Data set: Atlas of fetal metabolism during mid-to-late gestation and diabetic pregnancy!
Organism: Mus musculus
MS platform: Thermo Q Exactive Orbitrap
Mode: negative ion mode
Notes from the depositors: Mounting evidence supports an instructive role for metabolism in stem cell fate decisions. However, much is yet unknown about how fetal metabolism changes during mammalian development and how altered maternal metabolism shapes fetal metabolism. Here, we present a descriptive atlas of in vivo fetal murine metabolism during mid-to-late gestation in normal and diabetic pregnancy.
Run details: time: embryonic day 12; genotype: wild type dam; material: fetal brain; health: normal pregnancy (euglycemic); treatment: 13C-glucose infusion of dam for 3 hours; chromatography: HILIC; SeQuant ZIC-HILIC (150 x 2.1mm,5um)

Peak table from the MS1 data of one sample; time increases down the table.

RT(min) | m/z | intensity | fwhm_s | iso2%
2.83 | 166.109 | 2.5e4 | 69 | -
2.83 | 188.001 | 2.5e4 | 19 | -
2.83 | 192.032 | 2.5e4 | 38 | -
2.83 | 153.980 | 2.4e4 | 41 | -
2.83 | 248.113 | 1.8e4 | 38 | -
2.88 | 121.014 | 2.5e5 | 9 | -
2.88 | 217.002 | 1.8e5 | 38 | -
2.88 | 218.999 | 6.3e4 | 38 | -
2.88 | 199.060 | 5.8e4 | 19 | -
2.88 | 155.070 | 5.0e4 | 22 | -
2.88 | 182.948 | 2.8e4 | 63 | -
2.88 | 512.216 | 2.7e4 | 35 | -
2.88 | 210.043 | 2.1e4 | 28 | -
2.88 | 168.065 | 1.9e4 | 47 | -
2.93 | 414.187 | 3.2e4 | 13 | -
2.93 | 182.976 | 2.4e4 | 245 | -
2.93 | 252.086 | 2.3e4 | 44 | -
2.93 | 201.087 | 2.1e4 | 44 | -
2.93 | 215.102 | 2.1e4 | 63 | -
2.93 | 297.242 | 2.0e4 | 28 | -
2.93 | 277.118 | 1.6e4 | 38 | -
2.93 | 294.145 | 1.4e4 | 31 | -
2.98 | 133.990 | 1.3e5 | 25 | -
2.98 | 158.044 | 7.0e4 | 41 | -
2.98 | 223.075 | 5.8e4 | 38 | -
2.98 | 292.139 | 4.9e4 | 47 | -
2.98 | 263.043 | 4.5e4 | 19 | -
2.98 | 197.962 | 4.0e4 | 25 | -
2.98 | 119.070 | 3.2e4 | 25 | -
2.98 | 397.171 | 3.0e4 | 25 | -
2.98 | 89.050 | 2.5e4 | 41 | -
2.98 | 281.088 | 2.2e4 | 41 | -
2.98 | 249.048 | 1.7e4 | 16 | -
2.98 | 232.145 | 1.6e4 | 28 | -
3.04 | 227.066 | 1.7e5 | 31 | 9
3.04 | 136.998 | 8.3e4 | 16 | -
3.04 | 138.018 | 6.3e4 | 38 | -
3.04 | 290.062 | 6.3e4 | 28 | -
3.04 | 218.068 | 4.9e4 | 19 | -
3.04 | 186.148 | 4.8e4 | 54 | -
3.04 | 160.096 | 4.8e4 | 53 | -
3.04 | 184.932 | 3.9e4 | 69 | -
3.04 | 166.029 | 3.0e4 | 50 | -
3.04 | 182.943 | 2.8e4 | 63 | -
3.04 | 256.076 | 1.9e4 | 25 | -
3.04 | 282.102 | 1.7e4 | 32 | -
3.04 | 188.155 | 1.6e4 | 28 | -
3.04 | 355.096 | 1.5e4 | 38 | -
3.04 | 213.185 | 1.3e4 | 63 | -
3.09 | 446.176 | 1.2e5 | 28 | 14
3.09 | 182.937 | 1.1e5 | 34 | -
3.09 | 115.002 | 1.1e5 | 82 | -
3.09 | 182.897 | 1.1e5 | 31 | -
3.09 | 186.039 | 7.1e4 | 35 | -
3.09 | 254.079 | 5.1e4 | 38 | -
3.09 | 184.893 | 3.7e4 | 171 | -
3.09 | 182.979 | 2.9e4 | 69 | -
3.09 | 103.011 | 2.8e4 | 19 | -
3.09 | 436.112 | 2.7e4 | 31 | -
3.09 | 194.904 | 2.2e4 | 22 | -
3.09 | 103.042 | 1.8e4 | 51 | -
3.09 | 103.041 | 1.7e4 | 22 | -
3.09 | 103.035 | 1.6e4 | 54 | -
3.09 | 105.043 | 1.6e4 | 19 | -
3.09 | 704.390 | 1.5e4 | 13 | -
3.14 | 163.070 | 7.5e4 | 44 | -
3.14 | 122.966 | 6.1e4 | 134 | -
3.14 | 218.016 | 5.0e4 | 44 | -
3.14 | 136.990 | 4.4e4 | 28 | -
3.14 | 182.929 | 3.6e4 | 75 | -
3.14 | 456.233 | 3.3e4 | 41 | -
3.14 | 255.088 | 3.0e4 | 44 | -
3.14 | 111.007 | 2.7e4 | 54 | -
3.14 | 463.193 | 2.5e4 | 82 | -
3.14 | 140.977 | 2.3e4 | 76 | -
3.14 | 207.065 | 1.9e4 | 19 | -
3.14 | 100.039 | 1.7e4 | 60 | -
3.14 | 136.039 | 1.5e4 | 22 | -
3.14 | 238.086 | 1.4e4 | 22 | -
3.14 | 218.059 | 1.3e4 | 19 | -
3.20 | 281.098 | 1.9e5 | 41 | -
3.20 | 182.990 | 1.1e5 | 73 | -
3.20 | 103.050 | 3.4e4 | 31 | -
3.20 | 146.081 | 3.4e4 | 50 | -
3.20 | 162.067 | 2.5e4 | 60 | -
3.20 | 154.013 | 2.2e4 | 25 | -
3.20 | 239.015 | 1.8e4 | 16 | -
3.20 | 218.088 | 1.8e4 | 28 | -
3.20 | 149.045 | 1.7e4 | 44 | -
3.20 | 185.153 | 1.6e4 | 51 | -
3.25 | 240.084 | 1.6e5 | 47 | -
3.25 | 179.034 | 8.0e4 | 35 | -
3.25 | 218.113 | 4.6e4 | 44 | -
3.25 | 218.189 | 4.2e4 | 41 | -
3.25 | 182.045 | 3.3e4 | 32 | -
3.25 | 218.093 | 3.2e4 | 50 | -
3.25 | 112.039 | 2.3e4 | 101 | -
3.25 | 445.198 | 1.7e4 | 32 | -
3.25 | 138.940 | 1.6e4 | 53 | -
3.30 | 163.017 | 1.4e5 | 28 | -
3.30 | 462.190 | 1.1e5 | 100 | -
3.30 | 400.053 | 8.8e4 | 35 | -
3.30 | 198.953 | 7.9e4 | 225 | -
3.30 | 136.006 | 3.3e4 | 25 | -
3.30 | 321.079 | 2.7e4 | 44 | -
3.30 | 139.013 | 2.4e4 | 31 | -
3.30 | 451.171 | 2.3e4 | 41 | -
3.30 | 399.056 | 2.0e4 | 35 | -
3.30 | 219.100 | 1.8e4 | 38 | -
3.30 | 215.046 | 1.8e4 | 112 | -
3.30 | 256.058 | 1.7e4 | 38 | -
3.30 | 459.193 | 1.7e4 | 22 | -
3.35 | 90.017 | 1.8e5 | 34 | -
3.35 | 392.067 | 1.4e5 | 32 | -
3.35 | 322.076 | 9.9e4 | 44 | -
3.35 | 132.011 | 9.3e4 | 35 | -
3.35 | 438.216 | 7.7e4 | 32 | -
3.35 | 212.001 | 7.5e4 | 16 | -
3.35 | 184.966 | 5.5e4 | 99 | -
3.35 | 218.136 | 5.4e4 | 38 | -
3.35 | 429.189 | 5.2e4 | 47 | -
3.35 | 218.111 | 3.8e4 | 44 | -
3.35 | 208.027 | 3.7e4 | 31 | -
3.35 | 128.940 | 3.5e4 | 16 | -
3.35 | 266.088 | 3.5e4 | 38 | -
3.35 | 215.066 | 3.5e4 | 54 | -
3.35 | 200.001 | 3.4e4 | 34 | -
3.35 | 290.028 | 2.4e4 | 105 | -
3.35 | 138.986 | 2.1e4 | 235 | -
3.35 | 86.023 | 2.0e4 | 76 | -
3.35 | 151.011 | 1.7e4 | 16 | -
3.35 | 232.924 | 1.5e4 | 38 | -
3.35 | 244.099 | 1.5e4 | 35 | -
3.35 | 320.894 | 1.4e4 | 60 | -
3.35 | 173.956 | 1.4e4 | 38 | -
3.40 | 73.028 | 1.2e5 | 77 | -
3.40 | 144.029 | 6.9e4 | 41 | -
3.40 | 88.039 | 6.8e4 | 57 | -
3.40 | 218.065 | 5.1e4 | 25 | -
3.40 | 180.040 | 4.9e4 | 44 | -
3.40 | 188.055 | 3.8e4 | 88 | -
3.40 | 262.066 | 3.8e4 | 41 | -
3.40 | 184.931 | 3.3e4 | 28 | -
3.40 | 197.956 | 2.4e4 | 112 | -
3.40 | 440.139 | 2.2e4 | 22 | -
3.40 | 344.145 | 1.8e4 | 47 | -
3.40 | 225.086 | 1.4e4 | 19 | -
3.46 | 182.956 | 9.0e4 | 67 | -
3.46 | 221.029 | 5.6e4 | 38 | -
3.46 | 124.999 | 4.7e4 | 41 | -
3.46 | 218.019 | 4.5e4 | 25 | -
3.46 | 298.912 | 4.3e4 | 96 | -
3.46 | 184.895 | 3.2e4 | 25 | -
3.46 | 256.093 | 3.1e4 | 35 | -
3.46 | 517.231 | 2.6e4 | 79 | -
3.46 | 434.140 | 2.5e4 | 76 | -
3.46 | 120.993 | 2.1e4 | 19 | -
3.46 | 257.076 | 1.8e4 | 28 | -
3.51 | 133.059 | 3.5e4 | 44 | -
3.51 | 166.008 | 2.2e4 | 29 | -
3.56 | 71.012 | 1.3e5 | 61 | -
3.56 | 408.113 | 1.0e5 | 22 | -
3.56 | 182.955 | 9.5e4 | 137 | -
3.56 | 166.039 | 4.0e4 | 16 | -
3.56 | 394.091 | 3.7e4 | 22 | -
3.56 | 176.001 | 2.4e4 | 29 | -
3.56 | 499.221 | 1.7e4 | 47 | -
3.56 | 361.142 | 1.7e4 | 19 | -
3.56 | 165.054 | 1.5e4 | 32 | -
3.56 | 411.040 | 1.5e4 | 19 | -
3.61 | 161.008 | 2.6e5 | 32 | -
3.61 | 164.001 | 1.6e5 | 32 | -
3.61 | 142.049 | 1.3e5 | 51 | -
3.61 | 210.985 | 5.9e4 | 32 | -
3.61 | 110.974 | 4.9e4 | 25 | -
3.61 | 400.090 | 4.4e4 | 32 | -
3.61 | 370.953 | 3.9e4 | 29 | -
3.61 | 236.055 | 3.2e4 | 19 | -
3.61 | 166.047 | 2.0e4 | 38 | -
3.61 | 164.982 | 1.4e4 | 22 | -
3.61 | 328.106 | 1.4e4 | 16 | -
3.61 | 174.054 | 1.3e4 | 19 | -
3.67 | 385.127 | 2.4e5 | 29 | 15
3.67 | 190.071 | 2.3e5 | 48 | 8
3.67 | 183.030 | 1.1e5 | 80 | -
3.67 | 166.075 | 5.4e4 | 77 | -
3.67 | 166.024 | 4.0e4 | 16 | -
3.67 | 147.065 | 3.3e4 | 54 | -
3.67 | 250.977 | 1.8e4 | 19 | -
3.67 | 227.991 | 1.7e4 | 19 | -
3.67 | 77.013 | 1.7e4 | 82 | -
3.67 | 306.025 | 1.5e4 | 16 | -
3.72 | 79.955 | 8.6e4 | 41 | -
3.72 | 100.002 | 7.7e4 | 29 | -
3.72 | 187.998 | 7.1e4 | 41 | -
3.72 | 72.992 | 5.4e4 | 29 | -
3.72 | 158.081 | 4.6e4 | 90 | -
3.72 | 170.019 | 3.5e4 | 35 | -
3.72 | 301.071 | 3.3e4 | 25 | -
3.72 | 386.038 | 3.3e4 | 16 | -
